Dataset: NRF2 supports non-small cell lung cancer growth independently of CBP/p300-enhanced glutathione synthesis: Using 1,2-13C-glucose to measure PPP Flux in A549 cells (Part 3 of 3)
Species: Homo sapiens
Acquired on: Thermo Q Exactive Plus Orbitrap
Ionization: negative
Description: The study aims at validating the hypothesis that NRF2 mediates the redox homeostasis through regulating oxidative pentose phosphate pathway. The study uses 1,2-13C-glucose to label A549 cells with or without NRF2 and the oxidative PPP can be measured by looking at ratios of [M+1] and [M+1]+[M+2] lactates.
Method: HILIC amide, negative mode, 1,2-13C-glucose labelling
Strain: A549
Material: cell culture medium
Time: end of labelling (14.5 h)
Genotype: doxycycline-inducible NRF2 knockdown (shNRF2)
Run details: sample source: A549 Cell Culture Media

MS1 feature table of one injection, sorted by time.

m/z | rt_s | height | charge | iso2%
112.954 | 254 | 3.0e5 | - | -
273.883 | 254 | 3.0e5 | - | -
159.893 | 254 | 2.8e5 | - | -
174.937 | 254 | 2.6e5 | - | -
340.796 | 254 | 2.5e5 | - | -
216.909 | 254 | 2.5e5 | - | -
158.892 | 254 | 2.2e5 | - | -
60.001 | 254 | 1.9e5 | - | -
317.030 | 254 | 1.7e5 | - | -
143.915 | 254 | 1.7e5 | - | -
129.018 | 254 | 1.7e5 | - | -
406.023 | 254 | 1.6e5 | - | -
200.944 | 254 | 1.6e5 | - | -
99.924 | 254 | 1.5e5 | - | -
82.012 | 254 | 1.5e5 | - | -
338.795 | 254 | 1.5e5 | - | -
336.859 | 254 | 1.4e5 | - | -
273.891 | 254 | 1.2e5 | - | -
337.796 | 254 | 1.2e5 | - | -
382.843 | 254 | 1.2e5 | - | -
98.963 | 254 | 1.1e5 | - | -
418.057 | 254 | 1.1e5 | - | -
325.184 | 254 | 1.1e5 | - | -
137.939 | 254 | 1.0e5 | - | -
76.969 | 254 | 9.8e4 | - | -
124.990 | 254 | 9.7e4 | - | -
135.894 | 254 | 9.0e4 | - | -
267.030 | 254 | 8.5e4 | - | -
164.011 | 254 | 8.0e4 | - | -
418.582 | 254 | 8.0e4 | - | -
223.024 | 254 | 7.5e4 | - | -
185.045 | 254 | 7.2e4 | - | -
324.914 | 254 | 7.2e4 | - | -
210.900 | 254 | 7.0e4 | - | -
343.059 | 254 | 9.6e5 | 2 | -
98.955 | 254 | 7.1e5 | - | -
192.911 | 254 | 6.6e5 | - | -
134.894 | 254 | 5.4e5 | - | -
114.933 | 254 | 5.3e5 | - | -
160.892 | 254 | 3.7e5 | - | -
118.926 | 254 | 3.5e5 | - | -
178.962 | 254 | 2.7e5 | - | -
135.944 | 254 | 2.6e5 | - | -
556.600 | 254 | 2.0e5 | 2 | -
136.891 | 254 | 1.9e5 | - | -
276.931 | 254 | 1.7e5 | - | -
157.013 | 254 | 1.5e5 | - | -
127.896 | 254 | 1.4e5 | - | -
97.958 | 254 | 1.3e5 | - | -
127.039 | 254 | 1.2e5 | - | -
260.873 | 254 | 1.2e5 | - | -
191.486 | 254 | 1.1e5 | - | -
130.956 | 254 | 1.1e5 | - | -
238.950 | 254 | 1.0e5 | - | -
409.075 | 254 | 8.6e4 | - | -
130.930 | 254 | 7.8e4 | - | -
316.847 | 254 | 7.6e4 | - | -
373.083 | 254 | 7.4e4 | - | -
272.883 | 254 | 1.5e6 | - | -
117.927 | 254 | 1.3e6 | 1 | -
372.062 | 254 | 8.5e5 | 2 | -
370.730 | 254 | 2.8e5 | 3 | -
228.370 | 254 | 1.9e5 | - | -
311.169 | 254 | 1.6e5 | - | -
350.860 | 254 | 1.4e5 | - | -
274.880 | 254 | 1.2e5 | - | -
284.920 | 254 | 1.0e5 | - | -
270.889 | 254 | 9.6e4 | - | -
266.046 | 254 | 9.4e4 | - | -
297.153 | 254 | 7.9e4 | - | -
220.970 | 254 | 7.7e4 | - | -
420.072 | 254 | 7.1e4 | - | -
142.025 | 254 | 7.0e4 | - | -
208.934 | 254 | 6.3e5 | - | -
210.931 | 254 | 3.5e5 | - | -
173.003 | 254 | 1.6e5 | - | -
115.919 | 254 | 1.2e5 | - | -
334.054 | 254 | 1.1e5 | - | -
209.934 | 254 | 9.0e4 | - | -
288.909 | 254 | 7.0e4 | - | -
282.384 | 255 | 1.7e5 | - | -
383.053 | 255 | 1.2e5 | - | -
223.038 | 255 | 9.7e4 | - | -
134.864 | 255 | 8.4e4 | - | -
354.086 | 255 | 6.8e4 | - | -
235.953 | 255 | 1.6e6 | - | -
313.931 | 255 | 7.1e5 | - | -
141.071 | 255 | 1.3e5 | - | -
148.905 | 255 | 7.6e4 | - | -
228.704 | 255 | 7.4e4 | - | -
330.032 | 255 | 3.3e5 | - | -
169.877 | 255 | 2.9e5 | - | -
247.990 | 255 | 2.3e5 | - | -
348.042 | 255 | 1.8e5 | - | -
353.041 | 255 | 1.5e5 | - | -
358.934 | 255 | 9.4e4 | - | -
417.575 | 255 | 8.3e4 | - | -
155.107 | 255 | 7.0e4 | - | -
294.982 | 255 | 6.9e4 | - | -
425.084 | 255 | 1.7e5 | - | -
391.908 | 255 | 1.1e5 | - | -
367.040 | 255 | 1.0e5 | - | -
315.928 | 255 | 8.8e4 | - | -
155.946 | 255 | 7.1e4 | - | -
125.899 | 256 | 2.4e5 | - | -
314.930 | 256 | 2.5e5 | - | -
282.719 | 256 | 1.1e5 | - | -
365.073 | 256 | 7.5e4 | - | -
360.036 | 256 | 7.5e4 | - | -
456.995 | 256 | 8.1e4 | - | -
233.924 | 256 | 7.7e4 | - | -
176.016 | 257 | 1.2e5 | - | -
250.981 | 257 | 9.9e4 | - | -
410.083 | 257 | 4.0e5 | 1 | -
130.991 | 257 | 2.4e5 | - | -
425.123 | 257 | 1.6e5 | - | -
237.951 | 257 | 1.4e5 | - | -
310.902 | 257 | 1.0e5 | - | -
154.994 | 257 | 1.0e5 | - | -
234.975 | 257 | 8.8e4 | - | -
328.026 | 257 | 8.2e4 | - | -
250.942 | 257 | 8.0e4 | - | -
127.075 | 257 | 7.0e4 | - | -
364.572 | 257 | 2.3e5 | - | -
398.124 | 257 | 1.8e5 | - | -
327.086 | 257 | 8.8e4 | - | -
303.013 | 257 | 6.9e4 | - | -
60.031 | 258 | 1.7e5 | - | -
141.070 | 258 | 1.6e5 | - | -
249.101 | 258 | 1.3e5 | - | -
369.097 | 258 | 7.8e4 | - | -
278.000 | 258 | 5.1e5 | - | -
88.987 | 258 | 2.7e5 | - | -
125.899 | 258 | 2.5e5 | - | -
410.585 | 258 | 2.3e5 | - | -
60.019 | 258 | 2.3e5 | - | -
232.979 | 258 | 8.2e5 | - | -
114.935 | 258 | 7.6e5 | - | -
154.946 | 258 | 6.5e5 | - | -
364.070 | 258 | 5.3e5 | - | -
132.922 | 258 | 2.4e5 | - | -
164.011 | 258 | 9.0e4 | - | -
337.906 | 259 | 3.3e5 | - | -
363.554 | 259 | 2.9e5 | 2 | -
61.972 | 259 | 2.0e5 | - | -
146.907 | 259 | 1.7e5 | - | -
416.087 | 259 | 9.9e4 | - | -
174.961 | 259 | 7.7e4 | - | -
123.901 | 259 | 7.0e5 | - | -
364.562 | 259 | 3.1e5 | 2 | -
121.040 | 259 | 1.1e5 | - | -
269.212 | 259 | 8.0e4 | - | -
124.000 | 259 | 1.3e6 | - | -
60.001 | 259 | 1.7e5 | - | -
125.898 | 259 | 1.7e5 | - | -
60.031 | 259 | 1.4e5 | - | -
62.003 | 259 | 1.3e5 | - | -
131.034 | 259 | 1.0e5 | - | -
224.877 | 259 | 7.3e4 | - | -
354.050 | 259 | 1.3e5 | - | -
375.553 | 259 | 1.1e5 | - | -
284.990 | 259 | 1.1e5 | - | -
375.061 | 259 | 6.9e4 | - | -
232.924 | 260 | 5.7e5 | - | -
174.954 | 260 | 4.3e5 | - | -
101.980 | 260 | 3.4e5 | - | -
292.946 | 260 | 2.1e5 | - | -
256.961 | 260 | 1.3e5 | - | -
410.050 | 260 | 1.2e5 | - | -
350.028 | 260 | 1.2e5 | - | -
233.978 | 260 | 9.5e4 | - | -
60.031 | 260 | 1.6e5 | - | -
119.946 | 260 | 1.3e5 | - | -
121.943 | 260 | 7.2e4 | - | -
83.024 | 260 | 8.5e5 | - | -
140.963 | 260 | 7.0e5 | - | -
148.969 | 260 | 1.7e5 | - | -
157.970 | 260 | 1.5e5 | - | -
171.957 | 260 | 8.3e4 | - | -
323.295 | 260 | 6.9e4 | - | -
61.032 | 260 | 7.4e4 | - | -
60.019 | 261 | 2.6e5 | - | -
191.921 | 261 | 1.1e5 | - | -
129.975 | 261 | 6.1e5 | - | -
149.944 | 261 | 2.2e5 | - | -
130.930 | 261 | 2.1e5 | - | -
103.955 | 261 | 1.6e5 | - | -
268.130 | 261 | 2.7e5 | - | -
82.002 | 261 | 2.3e5 | - | -
165.022 | 261 | 2.3e5 | - | -
105.954 | 261 | 1.3e5 | - | -
117.000 | 261 | 1.2e5 | - | -
120.015 | 262 | 3.5e5 | - | -
180.037 | 262 | 2.4e5 | - | -
422.149 | 262 | 2.1e5 | - | -
206.004 | 262 | 2.0e5 | - | -
222.029 | 262 | 1.8e5 | - | -
181.009 | 262 | 1.4e6 | - | -
327.057 | 262 | 4.6e5 | - | -
294.982 | 262 | 3.6e5 | - | -
276.992 | 262 | 2.4e5 | - | -
117.054 | 262 | 1.7e5 | - | -
210.007 | 262 | 1.6e5 | - | -
155.031 | 262 | 1.5e5 | - | -
715.039 | 262 | 9.2e5 | - | -
265.075 | 262 | 8.8e5 | - | -
267.090 | 262 | 7.9e5 | 1 | -
345.015 | 262 | 4.6e5 | - | -
574.993 | 262 | 3.3e5 | - | -
509.021 | 262 | 3.1e5 | - | -
122.021 | 262 | 2.7e5 | - | -
390.001 | 262 | 2.5e5 | - | -
121.013 | 262 | 2.4e5 | - | -
410.987 | 262 | 1.8e5 | - | -
95.980 | 262 | 1.8e5 | - | -
76.256 | 262 | 1.6e5 | - | -
537.016 | 262 | 1.5e6 | - | -
263.012 | 262 | 4.0e5 | - | -
61.227 | 262 | 3.1e5 | - | -
225.994 | 262 | 3.1e5 | - | -
701.023 | 262 | 3.0e5 | - | -
139.803 | 262 | 2.4e5 | - | -
320.997 | 262 | 2.2e5 | - | -
249.025 | 263 | 6.7e5 | - | -
427.018 | 263 | 4.5e5 | - | -
127.995 | 263 | 3.1e5 | - | -
116.971 | 263 | 2.5e5 | - | -
142.995 | 263 | 2.2e5 | - | -
627.018 | 263 | 2.1e5 | - | -
307.998 | 263 | 1.9e5 | - | -
386.780 | 263 | 1.7e5 | - | -
288.008 | 263 | 1.6e5 | - | -
129.004 | 263 | 1.4e5 | - | -
619.020 | 263 | 8.9e5 | - | -
463.012 | 263 | 7.9e5 | 1 | -
115.039 | 263 | 6.9e5 | - | -
128.003 | 263 | 6.9e5 | - | -
225.023 | 263 | 6.1e5 | - | -
456.017 | 263 | 3.2e5 | - | -
142.244 | 263 | 2.7e5 | - | -
139.805 | 263 | 2.5e5 | - | -
656.997 | 263 | 2.4e5 | - | -
109.985 | 263 | 1.8e5 | - | -
197.048 | 263 | 1.7e5 | - | -
95.979 | 263 | 1.6e5 | - | -
197.993 | 263 | 1.2e5 | - | -
381.009 | 263 | 1.3e6 | 1 | -
215.014 | 263 | 7.5e5 | - | -
545.015 | 263 | 4.3e5 | - | -
154.992 | 263 | 3.5e5 | - | -
197.092 | 263 | 3.3e5 | - | -
137.026 | 263 | 2.5e5 | - | -
242.103 | 263 | 1.6e5 | - | -
257.005 | 263 | 1.4e5 | - | -
217.011 | 263 | 3.3e5 | - | -
346.260 | 263 | 1.9e5 | - | -
71.013 | 263 | 1.7e5 | - | -
492.990 | 263 | 1.6e5 | - | -
283.028 | 264 | 3.3e5 | - | -
85.003 | 264 | 1.0e5 | - | -
147.945 | 264 | 4.9e5 | - | -
114.018 | 264 | 1.1e5 | - | -
87.044 | 264 | 9.9e4 | - | -
83.024 | 264 | 9.7e5 | - | -
125.898 | 264 | 1.9e5 | - | -
131.070 | 264 | 1.1e5 | - | -
284.990 | 264 | 1.0e5 | - | -
116.927 | 264 | 1.7e6 | - | -
129.055 | 264 | 4.0e5 | - | -
101.980 | 264 | 3.5e5 | - | -
100.003 | 264 | 1.1e5 | - | -
238.994 | 264 | 8.7e4 | - | -
142.517 | 265 | 1.9e5 | - | -
169.876 | 265 | 1.9e5 | - | -
297.280 | 265 | 1.1e5 | - | -
88.039 | 265 | 1.0e5 | - | -
175.002 | 265 | 1.6e6 | 2 | -
205.012 | 265 | 1.2e6 | 2 | -
120.522 | 265 | 1.1e6 | - | -
167.877 | 265 | 3.3e5 | - | -
153.007 | 265 | 3.3e5 | 2 | -
216.003 | 265 | 2.4e5 | - | -
163.518 | 265 | 9.9e4 | - | -
351.012 | 265 | 1.2e6 | 1 | -
96.975 | 265 | 2.5e5 | - | -
130.086 | 265 | 1.1e5 | - | -
66.017 | 265 | 1.1e5 | - | -
125.899 | 265 | 3.1e5 | - | -
169.876 | 265 | 3.1e5 | - | -
241.050 | 265 | 2.7e5 | 1 | -
197.060 | 265 | 9.3e4 | - | -
137.034 | 265 | 8.4e4 | - | -
91.030 | 265 | 7.8e4 | - | -
363.554 | 266 | 2.8e5 | - | -
249.099 | 266 | 1.2e5 | - | -
115.919 | 266 | 1.1e5 | - | -
330.051 | 266 | 8.5e4 | - | -
196.052 | 266 | 1.3e6 | 1 | -
165.013 | 266 | 3.2e5 | - | -
248.960 | 266 | 1.7e5 | - | -
143.914 | 266 | 9.8e4 | - | -
285.040 | 266 | 4.9e5 | 1 | -
206.500 | 266 | 2.3e5 | - | -
730.131 | 266 | 1.1e5 | 1 | -
126.904 | 266 | 9.8e4 | - | -
110.035 | 266 | 9.7e4 | - | -
184.009 | 266 | 9.2e4 | - | -
131.034 | 266 | 8.2e4 | - | -
375.553 | 267 | 8.2e5 | 2 | -
123.901 | 267 | 7.3e5 | - | -
410.083 | 267 | 2.4e5 | - | -
123.055 | 267 | 1.1e5 | - | -
121.039 | 267 | 8.2e4 | - | -
253.217 | 267 | 7.5e4 | - | -
212.979 | 267 | 1.1e6 | - | -
356.049 | 267 | 3.2e5 | - | -
248.986 | 267 | 1.7e5 | - | -
364.070 | 267 | 1.7e5 | - | -
248.984 | 267 | 1.5e5 | - | -
217.011 | 267 | 1.5e5 | - | -
355.557 | 267 | 1.5e5 | - | -
269.248 | 267 | 1.3e5 | - | -
284.056 | 267 | 1.2e5 | - | -
418.076 | 267 | 1.2e5 | - | -
370.730 | 267 | 1.0e5 | - | -
163.051 | 267 | 8.9e4 | - | -
383.881 | 267 | 8.5e4 | - | -
240.870 | 267 | 8.4e4 | - | -
140.963 | 267 | 2.1e5 | - | -
343.046 | 267 | 1.3e5 | - | -
225.186 | 267 | 7.3e4 | - | -
125.899 | 267 | 2.6e5 | - | -
242.705 | 267 | 1.8e5 | - | -
342.567 | 267 | 1.4e5 | 2 | -
169.992 | 267 | 9.3e4 | - | -
95.024 | 267 | 8.8e4 | - | -
310.036 | 268 | 2.4e5 | - | -
356.550 | 268 | 1.8e5 | 2 | -
169.873 | 268 | 9.9e4 | - | -
211.170 | 268 | 8.3e4 | - | -
364.961 | 268 | 7.8e4 | - | -
125.899 | 268 | 3.3e5 | - | -
169.876 | 268 | 2.8e5 | - | -
371.393 | 268 | 2.1e5 | - | -
419.089 | 268 | 2.0e5 | - | -
165.514 | 268 | 8.1e4 | - | -
82.040 | 268 | 8.0e4 | - | -
281.248 | 268 | 7.0e4 | - | -
112.014 | 268 | 7.0e4 | - | -
169.122 | 268 | 6.8e4 | - | -
417.073 | 268 | 4.6e5 | - | -
364.056 | 268 | 1.5e5 | - | -
376.740 | 268 | 1.1e5 | - | -
243.040 | 269 | 9.7e4 | - | -
88.987 | 269 | 2.6e5 | - | -
125.899 | 269 | 2.8e5 | - | -
120.015 | 269 | 1.3e5 | - | -
248.939 | 269 | 8.5e4 | - | -
295.085 | 269 | 7.4e4 | - | -
178.972 | 270 | 2.9e5 | - | -
248.962 | 270 | 1.6e5 | - | -
260.976 | 270 | 8.5e4 | - | -
116.971 | 270 | 7.0e4 | - | -
137.026 | 270 | 7.7e4 | - | -
123.901 | 270 | 7.7e5 | - | -
364.046 | 270 | 3.6e5 | - | -
410.585 | 270 | 1.1e5 | - | -
573.104 | 270 | 1.1e5 | - | -
267.233 | 270 | 6.8e4 | - | -
361.020 | 271 | 1.7e5 | - | -
376.406 | 271 | 1.2e5 | - | -
248.847 | 271 | 1.1e5 | - | -
202.025 | 271 | 1.0e5 | - | -
180.005 | 271 | 9.2e4 | - | -
137.985 | 271 | 8.3e4 | - | -
121.039 | 271 | 7.6e4 | - | -
143.020 | 271 | 2.4e5 | - | -
69.008 | 271 | 1.2e5 | - | -
282.958 | 271 | 8.9e4 | - | -
85.998 | 271 | 1.4e5 | - | -
381.734 | 271 | 1.1e5 | - | -
573.607 | 271 | 7.1e4 | - | -
504.759 | 272 | 7.9e4 | - | -
141.070 | 272 | 1.4e5 | - | -
565.113 | 272 | 6.9e4 | - | -
189.040 | 272 | 8.9e4 | - | -
242.361 | 272 | 8.1e4 | - | -
369.726 | 272 | 6.9e4 | - | -
169.876 | 273 | 2.5e5 | - | -
61.019 | 273 | 1.8e5 | - | -
433.068 | 273 | 7.0e4 | - | -
364.549 | 273 | 1.5e5 | - | -
140.962 | 273 | 1.5e5 | - | -
325.311 | 273 | 7.6e4 | - | -
372.068 | 273 | 1.3e5 | - | -
416.413 | 274 | 1.6e5 | - | -
284.268 | 274 | 1.2e5 | - | -
312.023 | 274 | 7.2e4 | - | -
124.041 | 274 | 7.0e4 | - | -
362.398 | 274 | 1.9e5 | 3 | -
